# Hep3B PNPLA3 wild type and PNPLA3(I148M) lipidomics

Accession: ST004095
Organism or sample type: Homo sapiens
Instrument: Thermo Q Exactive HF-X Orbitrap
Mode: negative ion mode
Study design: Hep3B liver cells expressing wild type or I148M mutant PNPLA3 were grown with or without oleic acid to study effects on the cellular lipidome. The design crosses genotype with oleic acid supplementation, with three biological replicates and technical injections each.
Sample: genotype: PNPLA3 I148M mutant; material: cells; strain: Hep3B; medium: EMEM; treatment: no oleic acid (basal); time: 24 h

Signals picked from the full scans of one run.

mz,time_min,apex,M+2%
1180.7582,13.78,9.3e4,38
886.5209,13.78,5.0e4,-
926.6028,13.78,4.3e4,-
843.6476,13.78,3.6e4,-
793.5801,13.80,2.6e5,-
214.4626,13.81,5.9e4,-
956.6129,13.81,3.8e4,-
1014.7107,13.83,2.0e5,24
962.6786,13.83,1.2e5,-
1480.8888,13.83,9.2e4,54
662.5344,13.83,4.9e4,-
916.5311,13.83,4.0e4,-
1438.8781,13.84,2.5e5,39
840.5749,13.84,2.0e5,-
838.5974,13.84,1.4e5,-
848.5426,13.84,1.3e5,-
594.5472,13.84,7.0e4,-
891.6814,13.84,3.6e4,-
564.5360,13.86,3.1e5,-
1218.7330,13.86,7.8e4,-
724.5213,13.86,5.9e4,-
1248.3096,13.86,4.8e4,88
1104.7447,13.86,4.0e4,-
600.5130,13.87,3.3e5,28
627.5320,13.87,3.1e5,9
866.5892,13.87,1.5e5,-
378.9184,13.87,6.7e4,-
817.6249,13.87,5.4e4,-
446.9057,13.87,4.7e4,-
868.6069,13.89,1.2e5,-
704.5466,13.89,6.1e4,-
749.5010,13.89,4.2e4,-
636.5578,13.89,4.0e4,-
888.6787,13.89,3.8e4,-
1277.8098,13.90,2.2e5,36
520.9104,13.90,3.6e4,-
452.9229,13.92,4.1e4,-
384.9354,13.93,2.0e5,-
249.0342,13.93,3.6e4,-
1050.6772,13.97,1.8e5,26
